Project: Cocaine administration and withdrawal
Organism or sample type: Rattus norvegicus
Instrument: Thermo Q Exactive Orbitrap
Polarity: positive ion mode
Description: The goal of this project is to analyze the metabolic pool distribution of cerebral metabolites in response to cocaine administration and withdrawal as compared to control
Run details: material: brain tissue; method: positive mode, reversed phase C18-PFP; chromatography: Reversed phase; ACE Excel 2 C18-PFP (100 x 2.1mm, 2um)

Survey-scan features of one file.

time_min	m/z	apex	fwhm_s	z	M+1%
4.90	183.2	8.5e4	4	-	-
4.90	329.1	6.4e4	3	-	-
4.90	327.0	5.6e4	4	-	-
4.90	344.1	5.5e4	3	-	-
4.90	347.2	3.1e4	6	-	-
4.91	349.1	3.4e4	5	-	-
4.91	388.1	3.3e4	4	-	-
4.91	374.1	3.1e4	6	-	-
4.91	253.1	9.8e4	3	-	-
4.91	374.9	7.8e4	2	-	-
4.91	271.0	7.4e4	3	-	-
4.91	376.1	6.8e4	2	1	41
4.91	310.3	5.5e4	3	-	-
4.91	292.1	4.8e4	2	-	-
4.91	416.3	4.1e4	3	-	-
4.91	275.1	3.9e4	6	-	-
4.91	390.4	3.9e4	2	-	-
4.91	383.0	3.8e4	3	-	-
4.91	404.4	3.8e4	3	-	-
4.91	345.2	3.8e4	5	-	-
4.91	385.3	3.2e4	4	-	-
4.91	365.1	3.1e4	2	-	-
4.91	414.2	3.1e4	3	-	-
4.92	270.1	1.1e5	3	-	-
4.92	354.2	3.9e4	5	-	-
4.92	366.2	3.1e4	4	-	-
4.93	415.3	6.2e4	3	-	-
4.93	489.2	3.1e4	5	-	-
4.94	96.1	1.0e5	8	-	-
4.94	244.1	6.8e4	2	-	-
4.94	511.4	3.3e4	6	-	-
4.96	268.1	7.8e4	2	-	-
4.96	505.5	5.1e4	2	-	-
4.96	500.2	5.1e4	3	-	-
4.96	332.2	3.7e4	5	-	-
4.96	204.2	8.3e4	16	-	-
4.96	506.3	3.8e4	3	-	-
4.97	201.0	7.6e4	15	-	-
4.97	238.1	3.3e4	3	-	-
4.97	465.2	3.0e4	11	-	-
4.98	451.2	8.5e4	2	1	35
4.98	248.1	7.8e4	2	-	-
4.98	231.2	6.3e4	5	-	-
4.98	473.4	4.8e4	2	1	44
4.98	350.2	4.2e4	3	-	-
4.98	498.1	9.4e4	2	1	51
4.98	343.3	6.1e4	2	-	-
4.98	338.2	5.0e4	2	-	-
4.98	241.1	4.0e4	3	-	-
4.98	95.3	3.4e4	3	-	-
4.98	466.1	3.0e4	4	-	-
4.99	250.1	4.9e4	3	-	-
5.00	86.5	4.3e4	7	-	-
5.01	264.0	1.1e5	2	-	-
5.01	269.0	8.4e4	3	-	-
5.01	304.1	4.9e4	4	-	-
5.01	463.0	3.2e4	1	-	-
5.01	232.1	1.2e5	2	-	-
5.01	215.2	9.3e4	2	-	-
5.01	329.7	3.9e4	4	-	-
5.01	286.2	3.8e4	17	-	-
5.01	214.2	3.7e4	4	-	-
5.02	326.5	1.3e5	2	-	-
5.02	258.1	8.4e4	2	-	-
5.02	221.2	5.1e4	9	-	-
5.02	233.2	4.5e4	13	-	-
5.03	299.3	9.8e4	2	-	-
5.03	254.2	8.3e4	3	-	-
5.03	332.0	7.5e4	3	-	-
5.03	237.2	4.4e4	19	-	-
5.03	340.3	3.7e4	3	-	-
5.03	294.1	1.1e5	2	-	-
5.03	291.2	4.1e4	5	-	-
5.03	315.1	3.3e4	10	-	-
5.03	483.9	3.3e4	3	-	-
5.04	95.8	1.4e5	3	-	-
5.04	196.8	1.3e5	24	-	-
5.04	248.1	9.2e4	2	-	-
5.04	447.1	5.5e4	2	-	-
5.04	295.2	4.9e4	6	-	-
5.05	216.2	7.3e4	15	-	-
5.05	446.4	4.5e4	4	-	-
5.05	558.4	4.1e4	4	-	-
5.05	335.2	1.1e5	2	1	35
5.05	239.3	1.1e5	2	-	-
5.05	391.2	3.6e4	5	-	-
5.05	563.5	3.4e4	3	1	59
5.06	389.2	5.9e4	3	-	-
5.06	357.2	3.8e4	3	-	-
5.06	397.3	3.2e4	3	-	-
5.07	251.2	1.0e5	2	-	-
5.07	339.3	7.9e4	2	-	-
5.07	342.3	5.6e4	2	-	-
5.07	521.0	4.3e4	4	-	-
5.07	483.3	3.2e4	5	-	-
5.08	334.1	6.1e4	3	-	-
5.08	525.3	4.7e4	4	-	-
5.08	369.3	4.2e4	2	-	-
5.08	394.3	3.6e4	2	-	-
5.08	267.2	1.2e5	2	-	-
5.08	261.4	1.1e5	2	-	-
5.08	302.1	6.9e4	2	-	-
5.08	519.6	6.5e4	4	-	-
5.08	368.4	6.2e4	2	-	-
5.08	454.1	5.5e4	2	-	-
5.08	459.2	4.1e4	3	-	-
5.09	519.9	9.3e4	3	-	-
5.09	400.4	8.7e4	2	-	-
5.09	539.4	8.2e4	2	-	-
5.09	503.1	4.7e4	4	1	52
5.09	545.5	4.5e4	2	1	44
5.09	326.2	4.4e4	3	-	-
5.09	401.3	4.2e4	5	-	-
5.09	305.3	3.5e4	10	-	-
5.10	570.2	1.2e5	2	1	39
5.10	325.2	9.9e4	2	-	-
5.10	523.2	4.6e4	4	-	-
5.10	518.8	3.0e4	5	-	-
5.10	252.2	3.0e4	18	-	-
5.11	426.4	7.6e4	2	-	-
5.11	277.2	1.0e5	2	-	-
5.11	510.5	3.1e4	2	-	-
5.12	244.1	1.3e5	4	-	-
5.12	388.3	3.4e4	3	-	-
5.13	259.3	7.8e4	3	-	-
5.13	243.2	7.3e4	4	-	-
5.13	351.3	5.1e4	2	-	-
5.13	616.4	4.4e4	2	-	-
5.13	621.4	4.3e4	2	-	-
5.13	328.3	3.2e4	5	-	-
5.14	225.2	6.5e4	2	-	-
5.14	265.2	5.8e4	2	-	-
5.14	276.1	4.9e4	4	-	-
5.14	236.2	7.3e4	2	-	-
5.14	327.3	5.2e4	5	-	-
5.14	345.1	4.6e4	3	-	-
5.14	344.1	4.5e4	4	-	-
5.14	95.4	3.5e4	5	-	-
5.14	424.2	3.1e4	9	-	-
5.15	647.2	1.4e5	2	1	44
5.15	669.2	7.4e4	2	1	56
5.15	428.3	6.4e4	2	-	-
5.15	455.8	4.7e4	2	-	-
5.15	567.6	3.3e4	7	-	-
5.15	413.3	3.1e4	6	-	-
5.15	323.4	1.5e5	2	-	-
5.15	383.2	4.7e4	4	-	-
5.15	467.1	3.3e4	8	-	-
5.16	296.2	8.2e4	2	-	-
5.16	574.1	6.4e4	2	1	44
5.16	466.2	4.1e4	4	-	-
5.16	321.2	3.2e4	11	-	-
5.16	650.2	3.1e4	4	-	-
5.17	320.1	8.2e4	2	-	-
5.17	294.1	7.0e4	3	-	-
5.17	297.2	6.9e4	2	-	-
5.17	626.2	4.2e4	2	1	57
5.17	298.2	3.6e4	8	-	-
5.18	343.2	9.3e4	3	-	-
5.18	534.0	7.5e4	3	1	36
5.18	431.4	7.2e4	2	1	33
5.18	373.3	4.9e4	3	-	-
5.18	384.1	4.7e4	4	-	-
5.18	637.9	4.5e4	10	-	-
5.18	423.1	4.2e4	8	-	-
5.18	610.2	4.2e4	4	-	-
5.18	280.2	3.9e4	2	-	-
5.18	611.4	3.7e4	4	-	-
5.18	504.4	3.4e4	4	-	-
5.18	679.4	3.3e4	3	-	-
5.18	441.5	3.3e4	3	-	-
5.18	552.2	3.3e4	8	-	-
5.18	387.3	3.2e4	17	-	-
5.18	526.1	3.2e4	4	-	-
5.19	342.0	1.1e5	3	-	-
5.19	612.4	8.6e4	3	-	-
5.19	249.2	6.0e4	4	-	-
5.19	341.3	4.3e4	3	-	-
5.19	452.3	3.7e4	2	-	-
5.19	621.1	3.5e4	5	-	-
5.19	632.5	3.2e4	4	-	-
5.20	456.3	4.9e4	2	-	-
5.21	365.3	5.2e4	3	-	-
5.21	595.2	3.9e4	4	-	-
5.21	527.3	3.6e4	9	-	-
5.21	590.2	3.4e4	6	-	-
5.22	284.1	1.2e5	1	-	-
5.22	314.1	1.2e5	2	-	-
5.22	319.2	6.1e4	2	-	-
5.22	596.4	3.1e4	6	-	-
5.22	332.0	1.4e5	2	-	-
5.22	440.2	3.6e4	5	-	-
5.22	882.7	3.6e4	4	-	-
5.22	635.1	3.5e4	3	-	-
5.23	887.5	3.7e4	2	-	-
5.24	461.2	1.0e5	2	1	41
5.24	445.3	7.1e4	2	-	-
5.24	476.1	6.6e4	1	-	-
5.24	329.1	6.6e4	2	-	-
5.24	450.1	6.1e4	2	1	47
